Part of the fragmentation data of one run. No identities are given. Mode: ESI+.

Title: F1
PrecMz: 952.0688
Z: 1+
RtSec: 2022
peakList:
  568.740: 7
  582.167: 6
  586.670: 6
  594.589: 5
  595.337: 9
  613.348: 72
  614.367: 7
  618.024: 5
  675.338: 7
  691.696: 7
  734.462: 6
  824.396: 8
  832.534: 8
  852.571: 6
  867.272: 12
  894.590: 5
  908.199: 9
  909.135: 6
  933.432: 17
  934.458: 42
  935.198: 100
  945.296: 11

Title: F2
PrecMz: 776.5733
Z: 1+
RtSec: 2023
peakList:
  184.131: 33
  185.075: 19
  233.087: 7
  409.348: 5
  478.379: 6
  496.370: 6
  533.379: 8
  567.716: 5
  577.456: 5
  587.649: 6
  590.141: 8
  591.636: 67
  592.444: 10
  614.219: 5
  629.525: 12
  635.656: 16
  653.785: 6
  676.718: 16
  678.521: 14
  727.320: 10
  758.615: 100
  759.563: 24

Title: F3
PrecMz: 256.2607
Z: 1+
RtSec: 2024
peakList:
  88.102: 5
  123.164: 6
  138.097: 10
  169.022: 10
  177.179: 3
  179.073: 11
  186.035: 6
  187.196: 4
  194.862: 8
  196.224: 30
  197.027: 13
  198.115: 12
  203.828: 7
  210.199: 6
  212.088: 12
  214.175: 15
  215.011: 4
  215.969: 5
  221.191: 18
  238.164: 100
  239.170: 70
  240.173: 9

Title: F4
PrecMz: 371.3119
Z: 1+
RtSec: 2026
peakList:
  111.083: 3
  129.000: 22
  147.086: 26
  241.113: 31
  259.150: 100
  268.282: 4
  294.981: 2
  311.103: 3
  313.136: 2
  329.035: 18
  353.266: 9
  354.256: 2
  355.148: 22

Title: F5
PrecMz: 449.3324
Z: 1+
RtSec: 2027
peakList:
  209.143: 6
  225.281: 11
  242.959: 7
  301.890: 10
  319.280: 10
  321.307: 8
  361.944: 8
  364.005: 11
  364.886: 6
  368.921: 6
  376.137: 8
  382.889: 8
  389.381: 21
  391.348: 6
  393.149: 19
  403.252: 8
  407.325: 19
  413.412: 6
  414.373: 10
  417.367: 13
  431.283: 100
  432.207: 22

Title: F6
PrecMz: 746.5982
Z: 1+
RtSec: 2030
peakList:
  184.002: 100
  219.114: 8
  220.135: 5
  339.344: 2
  463.126: 3
  520.395: 4
  547.392: 7
  561.494: 5
  605.550: 32
  606.994: 5
  631.673: 5
  661.417: 3
  673.207: 3
  686.357: 5
  688.375: 3
  703.442: 4
  728.515: 29
  729.578: 13
  734.788: 3

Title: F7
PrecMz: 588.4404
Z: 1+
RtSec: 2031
peakList:
  101.059: 24
  111.043: 35
  115.074: 4
  129.053: 20
  157.120: 3
  171.136: 2
  183.099: 3
  201.109: 30
  313.233: 100

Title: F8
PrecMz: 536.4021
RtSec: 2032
peakList:
  104.106: 17
  117.069: 1
  124.998: 1
  147.064: 1
  149.043: 7
  167.053: 1
  181.024: 4
  184.071: 5
  221.081: 2
  223.061: 1
  239.091: 1
  240.096: 7
  281.048: 13
  299.058: 13
  341.013: 1
  344.973: 3
  359.024: 3
  415.032: 8
  503.102: 1
  536.401: 100

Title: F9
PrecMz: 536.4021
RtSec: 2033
peakList:
  181.003: 5
  240.053: 2
  281.067: 24
  282.110: 3
  476.257: 3
  503.070: 32
  504.129: 3
  518.442: 13
  519.156: 100
  520.117: 12

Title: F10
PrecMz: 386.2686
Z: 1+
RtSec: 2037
peakList:
  95.048: 31
  95.084: 28
  105.033: 25
  109.063: 18
  188.131: 18
  234.191: 18
  297.274: 56
  324.383: 20
  325.325: 100
  368.334: 27

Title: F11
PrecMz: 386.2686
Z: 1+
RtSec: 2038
peakList:
  130.048: 8
  171.144: 9
  173.187: 8
  211.216: 20
  241.236: 13
  242.227: 13
  256.185: 21
  264.008: 8
  288.142: 10
  301.024: 13
  305.339: 13
  312.303: 9
  325.273: 32
  326.320: 19
  327.837: 25
  341.162: 7
  342.169: 12
  343.182: 12
  344.914: 8
  350.235: 18
  368.171: 100
  369.146: 46

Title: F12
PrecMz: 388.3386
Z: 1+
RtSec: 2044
peakList:
  200.098: 2
  256.162: 2
  271.028: 4
  273.238: 3
  296.318: 2
  328.071: 9
  330.148: 5
  341.246: 2
  344.193: 3
  345.370: 3
  361.385: 2
  370.377: 30
  371.315: 100
  379.852: 3

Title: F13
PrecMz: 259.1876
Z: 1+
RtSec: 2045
peakList:
  128.872: 13
  133.085: 10
  135.097: 4
  144.123: 4
  147.094: 100
  148.997: 5
  171.188: 10
  193.238: 5
  199.231: 16
  217.163: 16
  241.192: 77
  242.155: 53

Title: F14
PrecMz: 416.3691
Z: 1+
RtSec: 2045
peakList:
  119.084: 100
  129.053: 2
  269.244: 2
  296.328: 27
  298.343: 4

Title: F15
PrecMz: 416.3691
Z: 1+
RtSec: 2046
peakList:
  259.251: 2
  287.145: 2
  311.358: 2
  371.262: 100
  397.486: 3
  398.320: 11
  399.335: 8
  407.761: 3

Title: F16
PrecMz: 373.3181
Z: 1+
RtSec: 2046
peakList:
  95.084: 6
  98.984: 5
  101.059: 41
  102.062: 20
  103.063: 5
  106.964: 5
  111.043: 100
  112.046: 47
  113.047: 6
  129.053: 75
  130.056: 36
  131.057: 17
  150.834: 6
  152.993: 6
  169.084: 7
  187.094: 45
  196.036: 8
  217.225: 5
  246.958: 15
  284.262: 17
  312.295: 11
  355.298: 7

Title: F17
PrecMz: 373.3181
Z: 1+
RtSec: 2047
peakList:
  110.977: 2
  112.090: 3
  129.098: 17
  130.075: 8
  131.102: 11
  147.068: 12
  148.045: 9
  149.045: 7
  227.141: 4
  241.056: 11
  242.156: 20
  243.205: 19
  259.204: 21
  260.129: 69
  261.172: 100
  313.164: 5
  329.022: 3
  355.279: 8
  357.177: 5
  373.320: 8

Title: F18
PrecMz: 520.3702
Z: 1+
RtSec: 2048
peakList:
  348.344: 4
  366.381: 31
  477.415: 4
  502.366: 100
  503.311: 12

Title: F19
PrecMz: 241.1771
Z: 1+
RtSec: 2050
peakList:
  111.145: 4
  129.090: 12
  135.140: 11
  137.168: 4
  149.027: 2
  151.163: 2
  158.953: 4
  163.000: 4
  165.105: 2
  177.120: 3
  178.103: 3
  180.976: 6
  183.204: 6
  185.139: 4
  205.182: 15
  208.873: 3
  223.115: 100

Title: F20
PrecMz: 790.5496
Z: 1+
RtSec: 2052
peakList:
  184.085: 14
  271.132: 2
  313.248: 7
  314.243: 5
  422.140: 4
  506.287: 2
  514.426: 8
  515.452: 10
  591.355: 10
  605.601: 100
  607.303: 3
  661.570: 3
  670.539: 6
  704.485: 3
  705.473: 3
  731.448: 9
  732.347: 4
  756.724: 5
  772.539: 14
  773.569: 16

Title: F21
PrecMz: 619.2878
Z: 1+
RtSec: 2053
peakList:
  361.226: 6
  417.328: 7
  473.287: 4
  507.173: 8
  533.270: 3
  563.246: 63
  589.309: 100
  601.325: 3

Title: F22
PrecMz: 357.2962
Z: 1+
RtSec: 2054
peakList:
  95.083: 2
  115.038: 39
  128.952: 4
  133.048: 3
  209.911: 3
  227.922: 15
  237.919: 4
  267.965: 34
  279.954: 3
  287.004: 9
  296.292: 3
  298.842: 5
  316.854: 100
  317.859: 5
  326.849: 34

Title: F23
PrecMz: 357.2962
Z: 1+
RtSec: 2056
peakList:
  115.126: 34
  133.012: 22
  149.139: 4
  185.139: 3
  211.031: 9
  227.136: 10
  245.204: 81
  247.238: 6
  252.186: 3
  257.133: 3
  265.171: 9
  269.283: 6
  279.214: 8
  291.302: 8
  295.303: 13
  297.176: 9
  301.115: 4
  313.127: 9
  314.962: 7
  325.289: 6
  339.177: 100
  340.127: 5

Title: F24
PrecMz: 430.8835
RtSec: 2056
peakList:
  98.095: 3
  98.983: 100
  116.106: 4
  156.136: 9
  174.147: 52
  175.150: 3
  208.951: 14
  210.947: 9
  297.275: 89
  298.279: 14
  311.291: 6
  412.374: 3

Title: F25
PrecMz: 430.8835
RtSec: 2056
peakList:
  174.056: 19
  208.849: 8
  210.882: 5
  297.206: 89
  298.194: 14
  311.292: 8
  318.854: 47
  320.877: 100
  412.333: 7
  413.303: 4

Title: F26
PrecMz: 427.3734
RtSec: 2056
peakList:
  101.059: 47
  111.043: 100
  129.053: 85
  147.063: 7
  269.208: 18
  301.137: 4
  340.280: 2
  409.339: 3

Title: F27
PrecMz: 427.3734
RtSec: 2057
peakList:
  111.059: 4
  128.999: 13
  269.164: 100
  287.169: 26
  315.243: 2
  381.330: 2
  409.274: 6
  410.306: 4

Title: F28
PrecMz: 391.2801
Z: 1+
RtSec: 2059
peakList:
  71.091: 7
  113.060: 24
  148.944: 87
  166.963: 19
  260.995: 25
  279.117: 100

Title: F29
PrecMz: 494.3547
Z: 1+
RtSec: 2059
peakList:
  155.008: 4
  322.343: 100
  340.353: 44
  420.318: 12
  476.343: 20
  494.353: 21

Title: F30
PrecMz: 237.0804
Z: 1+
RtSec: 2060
peakList:
  116.967: 79
  134.977: 11
  152.987: 3
  195.034: 100
  237.081: 7

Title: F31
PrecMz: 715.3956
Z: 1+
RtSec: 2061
peakList:
  547.209: 16
  603.271: 100
  659.332: 76
  715.395: 58

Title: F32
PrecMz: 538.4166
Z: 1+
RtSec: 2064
peakList:
  104.106: 100
  124.998: 3
  149.043: 2
  167.978: 4
  184.071: 18
  283.044: 2
  301.055: 2
  417.029: 2
  477.266: 3
  538.416: 41

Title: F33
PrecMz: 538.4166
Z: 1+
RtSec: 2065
peakList:
  117.138: 3
  269.196: 8
  270.070: 4
  281.116: 6
  282.075: 4
  283.129: 4
  398.102: 3
  441.699: 3
  452.968: 3
  460.301: 4
  461.408: 6
  477.398: 15
  478.431: 9
  479.470: 3
  480.281: 9
  494.005: 4
  495.346: 4
  496.194: 3
  505.130: 21
  520.245: 31
  521.144: 100
  521.873: 14

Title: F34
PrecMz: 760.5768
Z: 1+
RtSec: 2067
peakList:
  183.982: 100
  184.955: 3
  219.170: 14
  220.071: 8
  281.066: 2
  283.146: 3
  428.979: 2
  431.147: 2
  505.189: 4
  522.499: 3
  575.517: 10
  606.560: 3
  617.484: 8
  619.677: 2
  659.311: 2
  715.380: 13
  742.574: 13
  743.625: 29

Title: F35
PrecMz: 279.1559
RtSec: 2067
peakList:
  95.084: 11
  109.063: 7
  109.100: 17
  121.099: 11
  123.115: 9
  149.022: 100
  149.096: 7
  179.030: 8
  249.170: 7
  261.173: 10
  261.217: 20

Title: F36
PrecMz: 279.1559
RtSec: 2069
peakList:
  113.126: 4
  123.095: 4
  125.080: 3
  137.108: 3
  149.048: 25
  161.177: 3
  166.944: 35
  180.185: 3
  204.198: 4
  205.087: 100
  209.201: 5
  219.078: 7
  221.120: 3
  223.250: 6
  235.122: 4
  237.297: 6
  238.145: 4
  243.160: 7
  246.998: 3
  251.245: 7
  261.177: 51
  270.300: 6

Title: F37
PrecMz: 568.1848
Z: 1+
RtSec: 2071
peakList:
  163.012: 2
  230.293: 3
  371.037: 26
  429.474: 3
  435.221: 3
  445.220: 2
  453.275: 3
  483.265: 3
  483.935: 2
  505.357: 4
  507.305: 5
  508.375: 6
  509.365: 2
  510.386: 3
  511.150: 2
  519.161: 100
  523.615: 2
  532.612: 4
  535.512: 2
  549.363: 7
  550.387: 23
  551.383: 18

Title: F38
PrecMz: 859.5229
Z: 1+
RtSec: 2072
peakList:
  183.968: 77
  283.111: 41
  520.635: 24
  575.285: 24
  599.506: 94
  612.818: 19
  618.715: 22
  651.531: 18
  652.580: 28
  674.552: 69
  741.715: 32
  770.924: 35
  772.382: 100
  775.376: 36
  797.731: 29
  799.599: 27
  801.600: 33
  814.902: 41
  837.270: 24
  839.393: 37
  841.574: 59
  842.580: 46

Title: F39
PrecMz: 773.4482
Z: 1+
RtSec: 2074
peakList:
  184.051: 92
  185.124: 22
  209.166: 8
  424.022: 6
  491.357: 6
  510.123: 7
  544.614: 6
  602.731: 16
  637.443: 10
  650.802: 8
  671.890: 6
  675.914: 5
  687.313: 9
  691.259: 8
  699.542: 6
  713.272: 35
  714.648: 40
  743.095: 8
  755.451: 100
  756.609: 10
  758.205: 15
  765.253: 21

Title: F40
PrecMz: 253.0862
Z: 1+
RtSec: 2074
peakList:
  95.085: 12
  98.983: 5
  108.925: 67
  109.100: 12
  116.967: 46
  126.936: 14
  132.961: 25
  135.115: 5
  150.954: 20
  168.982: 100
  193.000: 17
  195.034: 29
  195.098: 5
  196.167: 8
  207.209: 6
  211.028: 6
  211.909: 5
  217.193: 5
  229.921: 67
  235.126: 5
  235.200: 9
  239.916: 20

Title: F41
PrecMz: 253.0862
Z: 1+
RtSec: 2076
peakList:
  59.070: 22
  125.159: 3
  151.066: 5
  153.059: 3
  155.197: 4
  169.165: 6
  175.149: 9
  177.082: 4
  179.160: 4
  183.119: 4
  191.243: 3
  193.060: 41
  194.038: 3
  195.029: 88
  197.124: 10
  207.235: 7
  210.132: 3
  210.997: 80
  217.221: 24
  225.196: 4
  235.120: 100
  236.152: 6

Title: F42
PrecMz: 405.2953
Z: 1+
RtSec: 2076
peakList:
  95.919: 3
  102.032: 4
  106.886: 4
  128.953: 6
  149.021: 100
  211.873: 5
  229.919: 7
  253.262: 4
  302.942: 5
  331.710: 5
  346.818: 6
  360.225: 4
  361.960: 3
  365.895: 9

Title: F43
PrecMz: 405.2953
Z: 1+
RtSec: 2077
peakList:
  113.059: 46
  149.075: 12
  247.034: 19
  261.112: 100
  265.116: 9
  275.107: 59
  279.207: 55
  289.196: 12
  293.250: 35
  307.271: 5
  329.278: 5
  331.327: 5
  339.262: 9
  345.044: 17
  347.021: 7
  349.332: 6
  361.437: 11
  369.311: 13
  370.243: 4
  377.334: 5
  387.304: 74
  388.365: 21

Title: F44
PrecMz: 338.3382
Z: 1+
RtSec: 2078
peakList:
  212.132: 5
  226.226: 3
  244.147: 4
  246.275: 2
  256.218: 100
  256.966: 4
  266.205: 3
  279.147: 2
  279.987: 3
  295.315: 6
  297.346: 3
  300.152: 2
  320.215: 20
  321.219: 31
  328.690: 4

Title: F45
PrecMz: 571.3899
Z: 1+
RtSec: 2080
peakList:
  365.117: 16
  372.276: 24
  383.298: 18
  425.203: 16
  460.406: 12
  483.185: 26
  486.013: 14
  510.577: 25
  511.371: 16
  512.347: 22
  513.333: 38
  522.183: 14
  527.905: 37
  534.111: 17
  535.278: 29
  543.418: 20
  552.864: 12
  553.563: 74
  554.451: 100
  555.310: 18
  562.327: 40
  562.928: 31

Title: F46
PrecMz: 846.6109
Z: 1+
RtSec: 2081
peakList:
  475.357: 3
  482.299: 4
  562.414: 6
  564.290: 6
  565.283: 3
  661.572: 100
  662.301: 5
  663.504: 4
  685.487: 3
  757.362: 2
  759.438: 11
  770.367: 3
  786.447: 2
  787.415: 9
  788.632: 4
  791.482: 3
  803.586: 5
  804.825: 2
  810.525: 3
  811.678: 3
  828.761: 28
  837.845: 6

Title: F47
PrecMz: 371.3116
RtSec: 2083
peakList:
  101.059: 7
  111.043: 19
  116.967: 14
  118.982: 2
  129.053: 18
  147.063: 4
  159.013: 3
  192.895: 2
  195.034: 100
  268.946: 7
  310.993: 8
  325.326: 6
  329.003: 11
  353.041: 4

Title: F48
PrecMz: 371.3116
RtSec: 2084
peakList:
  111.062: 3
  128.949: 23
  146.977: 23
  195.061: 2
  241.088: 31
  259.111: 100
  310.945: 2
  325.347: 3
  329.017: 10
  353.125: 7
  355.041: 12

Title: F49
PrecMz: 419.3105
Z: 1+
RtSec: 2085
peakList:
  127.041: 47
  149.052: 18
  195.117: 3
  265.167: 15
  267.282: 3
  275.183: 100
  291.155: 6
  293.125: 52
  297.285: 5
  327.336: 5
  334.869: 3
  349.295: 3
  357.206: 3
  359.214: 4
  360.794: 3
  361.691: 5
  363.350: 4
  373.162: 3
  384.361: 3
  387.246: 3
  401.132: 36
  402.329: 24

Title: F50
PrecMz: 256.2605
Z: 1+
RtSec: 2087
peakList:
  125.097: 5
  139.160: 4
  152.083: 3
  155.147: 6
  159.108: 5
  165.105: 4
  175.120: 4
  193.158: 2
  196.005: 11
  197.075: 8
  203.260: 32
  210.072: 3
  211.215: 5
  214.065: 3
  215.104: 5
  221.239: 52
  224.241: 5
  228.210: 3
  238.216: 82
  239.174: 100

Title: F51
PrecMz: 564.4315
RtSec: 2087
peakList:
  104.106: 100
  133.084: 5
  184.071: 12
  503.280: 2
  564.431: 73

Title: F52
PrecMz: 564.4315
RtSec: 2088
peakList:
  281.232: 3
  324.343: 4
  371.098: 10
  423.750: 3
  477.424: 17
  479.101: 7
  480.249: 4
  488.062: 6
  503.383: 18
  504.300: 7
  505.445: 12
  506.303: 6
  512.920: 4
  519.439: 5
  520.186: 6
  521.122: 7
  521.966: 5
  529.378: 3
  546.443: 26
  547.377: 100
  548.353: 4
  555.746: 9

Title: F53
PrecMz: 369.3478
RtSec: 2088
peakList:
  95.084: 3
  109.100: 5
  123.115: 2
  135.115: 4
  147.115: 6
  149.043: 4
  149.131: 3
  161.130: 6
  175.146: 2
  215.176: 2
  243.207: 2
  259.239: 2
  324.322: 100
  327.074: 19

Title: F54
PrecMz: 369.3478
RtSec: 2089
peakList:
  85.119: 8
  127.090: 5
  147.046: 7
  161.085: 9
  175.189: 7
  189.149: 8
  203.195: 7
  207.228: 5
  217.229: 5
  233.189: 19
  243.193: 17
  257.204: 21
  273.316: 8
  281.046: 20
  285.211: 9
  287.292: 13
  313.257: 8
  324.331: 100
  325.403: 5
  327.031: 29
  351.225: 22
  352.318: 8

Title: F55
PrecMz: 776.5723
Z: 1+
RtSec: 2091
peakList:
  184.037: 88
  185.988: 10
  419.339: 8
  464.357: 9
  547.491: 9
  571.380: 15
  588.298: 9
  591.608: 95
  592.845: 7
  593.681: 11
  636.631: 23
  639.354: 8
  691.395: 17
  716.420: 14
  718.232: 9
  733.553: 18
  742.986: 11
  758.526: 97
  759.657: 14
  760.765: 8
  767.262: 21
  776.565: 100

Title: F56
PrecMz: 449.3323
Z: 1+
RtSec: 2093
peakList:
  142.167: 13
  233.042: 14
  247.008: 15
  285.077: 14
  291.165: 17
  297.207: 14
  337.278: 23
  349.390: 24
  375.301: 15
  386.175: 14
  389.191: 39
  391.154: 30
  392.129: 14
  403.256: 21
  405.295: 34
  407.387: 16
  408.195: 14
  413.492: 48
  414.406: 14
  421.289: 23
  431.153: 100
  432.126: 35

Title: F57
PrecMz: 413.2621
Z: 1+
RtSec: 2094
peakList:
  129.119: 3
  255.237: 18
  256.217: 4
  269.215: 12
  272.305: 20
  273.282: 6
  301.146: 22
  312.286: 100
  313.302: 31
  353.190: 2
  355.160: 3
  356.362: 6
  377.312: 2
  395.309: 13
  396.402: 2

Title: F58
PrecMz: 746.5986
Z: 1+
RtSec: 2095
peakList:
  183.944: 100
  339.278: 4
  504.353: 4
  522.506: 4
  547.362: 9
  559.679: 2
  561.599: 5
  605.503: 22
  606.738: 2
  643.027: 2
  648.634: 4
  661.108: 3
  683.165: 2
  687.525: 3
  710.871: 2
  727.590: 4
  728.684: 17
  729.539: 8

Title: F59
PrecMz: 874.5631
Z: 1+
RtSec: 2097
peakList:
  223.167: 4
  425.469: 4
  590.291: 14
  603.269: 4
  689.729: 100
  691.605: 4
  712.428: 5
  716.680: 5
  721.543: 4
  724.197: 4
  785.473: 4
  787.480: 61
  788.234: 5
  789.632: 9
  793.745: 9
  800.272: 4
  815.625: 10
  816.786: 5
  830.871: 5
  839.459: 6
  856.733: 41
  857.795: 21

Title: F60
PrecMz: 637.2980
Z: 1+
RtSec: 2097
peakList:
  147.115: 21
  184.071: 19
  185.073: 3
  189.161: 3
  239.044: 11
  295.107: 5
  337.019: 83
  393.081: 83
  469.112: 30
  525.173: 100
  581.235: 87
  637.295: 2

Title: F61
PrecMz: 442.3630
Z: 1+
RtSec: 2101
peakList:
  234.081: 6
  257.231: 18
  270.209: 14
  271.075: 16
  284.217: 14
  296.239: 8
  302.200: 9
  313.262: 30
  318.856: 8
  325.250: 6
  353.072: 21
  368.096: 13
  369.284: 92
  383.234: 9
  384.379: 7
  398.323: 6
  406.242: 6
  414.655: 10
  420.780: 17
  424.412: 100
  425.342: 75
  433.988: 12

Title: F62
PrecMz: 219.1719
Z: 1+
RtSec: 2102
peakList:
  57.078: 8
  133.095: 8
  135.181: 5
  145.169: 34
  163.018: 59
  173.159: 13
  175.161: 7
  177.083: 11
  177.992: 23
  201.227: 100
  202.024: 21
  202.880: 15

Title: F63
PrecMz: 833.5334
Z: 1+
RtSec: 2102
peakList:
  107.048: 70
  147.079: 3
  163.110: 100
  184.071: 22
  185.074: 3
  213.088: 16
  219.171: 80
  380.176: 11
  440.215: 3
  486.217: 24
  498.216: 23
  546.251: 6
  592.258: 18
  746.471: 18

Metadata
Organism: Homo sapiens
Mass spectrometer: LTQ Orbitrap Velos
Preparation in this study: MPLEx chloroform/methanol extraction of cell monolayers; lipid (organic) phase analysed by LC-MS/MS on an LTQ Orbitrap Velos, positive mode, C18 (HSST3) column.
This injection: material: cultured lung cells, lipid extract; method: lipidomics LC-MS/MS, positive mode, C18 column, LTQ Orbitrap Velos; extract: MPLEx chloroform/methanol, organic phase (lipids); strain: Calu-3; time: 24 h; treatment: pandemic H1N1 influenza virus (Cal04)
Title: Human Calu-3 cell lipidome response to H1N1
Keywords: omics, lipidomics, H7N9
Accession: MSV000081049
